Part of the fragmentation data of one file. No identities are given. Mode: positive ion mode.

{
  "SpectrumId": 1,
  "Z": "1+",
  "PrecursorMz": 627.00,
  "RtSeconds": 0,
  "peaks": [[383.1772, 999], [609.1152, 125], [426.0568, 95], [229.0873, 90], [512.1007, 52]]
}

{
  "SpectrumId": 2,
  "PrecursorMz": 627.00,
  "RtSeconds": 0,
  "peaks": [[383.1234, 999], [609.0328, 138], [425.9644, 125], [229.0466, 108], [512.0286, 57], [609.9595, 52], [426.9672, 44]]
}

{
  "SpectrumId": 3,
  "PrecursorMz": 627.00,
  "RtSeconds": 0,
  "peaks": [[383.1184, 999], [609.0239, 155], [425.9780, 114], [229.0260, 106], [512.0421, 50], [426.9670, 50], [610.0170, 48]]
}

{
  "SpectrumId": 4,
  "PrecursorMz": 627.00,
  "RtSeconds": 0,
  "peaks": [[383.1720, 999], [609.0884, 133], [426.0424, 90], [229.0868, 87], [512.0775, 47]]
}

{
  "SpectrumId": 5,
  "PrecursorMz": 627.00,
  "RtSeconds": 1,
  "peaks": [[383.1361, 999], [609.0192, 145], [425.9599, 113], [229.0529, 100], [512.0348, 58], [609.9775, 46]]
}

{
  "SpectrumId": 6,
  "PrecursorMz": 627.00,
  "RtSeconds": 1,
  "peaks": [[383.1567, 999], [609.1021, 135], [426.0006, 104], [229.0692, 100], [512.0590, 53], [610.0688, 48], [427.0208, 44]]
}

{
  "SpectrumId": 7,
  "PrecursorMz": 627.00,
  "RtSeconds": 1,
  "peaks": [[383.1585, 999], [609.0774, 127], [426.0145, 99], [229.0561, 97], [512.0596, 48]]
}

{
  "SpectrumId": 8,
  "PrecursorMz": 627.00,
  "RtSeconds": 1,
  "peaks": [[383.1973, 999], [609.1182, 151], [426.0398, 118], [229.0916, 103], [512.1173, 57], [610.0752, 47], [427.0401, 45]]
}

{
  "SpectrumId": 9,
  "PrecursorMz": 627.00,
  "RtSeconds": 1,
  "peaks": [[383.1715, 999], [609.0979, 162], [426.0545, 119], [229.0883, 102], [512.0813, 59], [610.0589, 48], [427.0349, 44]]
}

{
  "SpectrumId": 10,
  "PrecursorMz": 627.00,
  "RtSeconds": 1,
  "peaks": [[383.1275, 999], [609.0444, 151], [229.0596, 115], [425.9868, 110], [512.0610, 61], [610.0254, 52], [427.0246, 44]]
}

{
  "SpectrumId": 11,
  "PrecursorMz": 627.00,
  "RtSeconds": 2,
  "peaks": [[383.1537, 999], [609.0967, 158], [426.0397, 108], [229.0568, 101], [610.0815, 59], [512.0615, 58], [427.0011, 50]]
}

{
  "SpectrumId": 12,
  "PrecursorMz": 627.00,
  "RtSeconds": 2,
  "peaks": [[383.1920, 999], [609.1145, 152], [229.0983, 111], [426.0703, 110], [512.1008, 61], [427.0324, 46], [610.0759, 41]]
}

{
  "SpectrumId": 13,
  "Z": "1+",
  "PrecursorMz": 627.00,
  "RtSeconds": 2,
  "peaks": [[383.1637, 999], [609.0623, 142], [229.0689, 117], [426.0204, 116], [512.0493, 61], [399.1126, 47], [610.0022, 43], [427.0046, 43]]
}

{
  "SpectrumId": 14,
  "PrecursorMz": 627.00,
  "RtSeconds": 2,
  "peaks": [[383.1752, 999], [609.0895, 185], [426.0257, 144], [229.0874, 103], [512.0885, 67], [610.0446, 58], [427.0381, 53], [583.0435, 45], [399.1144, 42], [475.9423, 42]]
}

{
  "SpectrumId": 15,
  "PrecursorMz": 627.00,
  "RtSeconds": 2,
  "peaks": [[383.1512, 999], [609.0570, 189], [426.0346, 134], [229.0674, 117], [512.0814, 72], [610.0286, 61], [426.9936, 52]]
}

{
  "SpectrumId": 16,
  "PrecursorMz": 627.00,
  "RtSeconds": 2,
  "peaks": [[383.1761, 999], [609.1034, 154], [426.0286, 120], [229.0513, 112], [512.0834, 60], [610.0675, 50], [427.0110, 48]]
}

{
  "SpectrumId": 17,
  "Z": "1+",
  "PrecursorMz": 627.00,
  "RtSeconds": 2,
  "peaks": [[383.1734, 999], [609.0800, 132], [426.0187, 103], [229.0585, 78], [512.0825, 52], [610.0281, 40]]
}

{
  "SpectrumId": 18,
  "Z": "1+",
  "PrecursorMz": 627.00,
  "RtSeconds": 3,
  "peaks": [[383.1652, 999], [609.1191, 163], [229.0584, 111], [426.0366, 110], [512.1198, 50], [610.0870, 43], [399.1281, 40]]
}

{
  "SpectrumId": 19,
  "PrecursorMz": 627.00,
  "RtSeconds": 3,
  "peaks": [[383.1784, 999], [609.0645, 180], [426.0123, 147], [229.0308, 106], [512.0727, 69], [427.0008, 59], [583.0201, 50], [610.0403, 50]]
}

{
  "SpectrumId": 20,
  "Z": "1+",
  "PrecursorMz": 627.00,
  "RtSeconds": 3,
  "peaks": [[383.1306, 999], [609.0447, 141], [425.9807, 111], [229.0341, 106], [512.0140, 61], [426.9924, 52], [610.0473, 43]]
}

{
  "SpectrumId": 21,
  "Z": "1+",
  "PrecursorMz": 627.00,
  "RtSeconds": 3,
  "peaks": [[383.1539, 999], [609.0272, 102], [425.9827, 78], [229.0327, 76]]
}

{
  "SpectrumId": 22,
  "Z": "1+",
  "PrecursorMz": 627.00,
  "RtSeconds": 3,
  "peaks": [[383.1227, 999], [609.0215, 149], [425.9922, 136], [229.0197, 105], [512.0217, 61], [426.9753, 46], [609.9659, 43]]
}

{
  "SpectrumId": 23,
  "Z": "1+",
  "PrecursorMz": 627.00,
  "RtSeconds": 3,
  "peaks": [[383.1730, 999], [609.0607, 109], [229.0602, 85], [425.9789, 76]]
}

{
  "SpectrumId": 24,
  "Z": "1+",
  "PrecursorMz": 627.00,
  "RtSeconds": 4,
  "peaks": [[383.1833, 999], [609.0709, 111], [229.0602, 85], [426.0227, 78]]
}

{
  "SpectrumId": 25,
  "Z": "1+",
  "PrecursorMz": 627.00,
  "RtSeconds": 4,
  "peaks": [[383.1434, 999], [609.0658, 151], [425.9808, 106], [229.0414, 100], [512.0497, 57], [610.0270, 53], [399.0674, 43], [427.0437, 40]]
}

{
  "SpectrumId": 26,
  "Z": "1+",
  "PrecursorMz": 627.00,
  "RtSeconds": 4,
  "peaks": [[383.1154, 999], [609.0416, 153], [425.9840, 115], [229.0310, 103], [512.0462, 68], [610.0457, 54], [427.0011, 45]]
}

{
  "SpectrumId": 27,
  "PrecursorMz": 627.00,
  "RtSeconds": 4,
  "peaks": [[383.1364, 999], [609.0397, 156], [229.0303, 125], [426.0106, 119], [512.0185, 63], [609.9734, 44], [426.9755, 43]]
}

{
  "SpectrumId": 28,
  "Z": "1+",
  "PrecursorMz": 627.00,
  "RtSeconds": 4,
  "peaks": [[383.2050, 999], [609.0950, 116], [426.0671, 99], [229.0562, 87], [512.1117, 52]]
}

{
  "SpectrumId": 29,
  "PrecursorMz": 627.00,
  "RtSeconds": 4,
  "peaks": [[383.1546, 999], [609.0492, 133], [229.0370, 105], [426.0065, 103], [512.0580, 54], [609.9826, 50], [426.9801, 44]]
}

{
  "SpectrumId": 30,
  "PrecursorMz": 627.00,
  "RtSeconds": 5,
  "peaks": [[383.1213, 999], [609.0159, 149], [425.9750, 115], [229.0161, 106], [512.0311, 58], [426.9872, 54], [610.1011, 43]]
}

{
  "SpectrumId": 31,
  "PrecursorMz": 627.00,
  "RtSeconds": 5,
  "peaks": [[383.1527, 999], [609.0498, 137], [229.0606, 117], [425.9908, 94], [609.9939, 44], [512.0356, 43], [399.1046, 42], [427.0062, 42]]
}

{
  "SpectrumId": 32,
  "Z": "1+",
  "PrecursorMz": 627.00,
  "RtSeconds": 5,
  "peaks": [[383.1351, 999], [609.0707, 154], [229.0424, 109], [425.9541, 96], [426.9745, 57], [512.0336, 57], [610.0165, 46], [399.1742, 42]]
}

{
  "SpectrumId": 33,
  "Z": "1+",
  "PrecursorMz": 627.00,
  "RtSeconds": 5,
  "peaks": [[383.1299, 999], [609.0791, 166], [426.0157, 131], [229.0447, 100], [512.0505, 61], [610.0264, 48], [427.0308, 45]]
}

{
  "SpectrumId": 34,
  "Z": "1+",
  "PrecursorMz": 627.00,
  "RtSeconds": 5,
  "peaks": [[383.0981, 999], [609.0334, 156], [425.9818, 131], [229.0042, 109], [512.0419, 66], [426.9860, 52]]
}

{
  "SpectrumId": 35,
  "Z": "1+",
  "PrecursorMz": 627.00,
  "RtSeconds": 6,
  "peaks": [[383.1534, 999], [609.0869, 161], [426.0361, 131], [229.0686, 124], [512.0665, 74], [610.1033, 56], [427.0470, 51], [383.7666, 49]]
}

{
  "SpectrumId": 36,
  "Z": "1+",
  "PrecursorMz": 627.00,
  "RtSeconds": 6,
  "peaks": [[383.1855, 999], [609.0558, 110], [229.0378, 77], [425.9958, 76]]
}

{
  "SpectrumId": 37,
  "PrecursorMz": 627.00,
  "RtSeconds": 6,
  "peaks": [[383.1274, 999], [609.0664, 135], [425.9885, 104], [229.0550, 91], [512.0610, 54], [426.9974, 44], [609.9930, 40]]
}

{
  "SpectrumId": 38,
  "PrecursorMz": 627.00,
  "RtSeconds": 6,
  "peaks": [[383.1263, 999], [609.0297, 145], [425.9979, 107], [229.0395, 107], [512.0333, 59], [399.1143, 43], [610.0049, 41]]
}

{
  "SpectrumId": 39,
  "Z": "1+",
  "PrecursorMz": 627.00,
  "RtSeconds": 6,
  "peaks": [[383.0887, 999], [609.0054, 164], [425.9822, 128], [229.0381, 116], [512.0427, 65], [426.9830, 55], [383.7000, 52], [610.0013, 48], [399.0798, 41]]
}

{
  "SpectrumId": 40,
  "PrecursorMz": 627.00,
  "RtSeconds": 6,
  "peaks": [[383.1566, 999], [609.1218, 161], [426.0332, 136], [229.0714, 116], [512.0823, 67], [610.0536, 50], [427.0223, 47], [476.0305, 40]]
}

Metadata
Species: Xenorhabdus nematophila
Acquired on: LTQ Velos
Run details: method: LTQ Velos LC-MS/MS
Title: desferrioxamine Xenorhabdus
Repository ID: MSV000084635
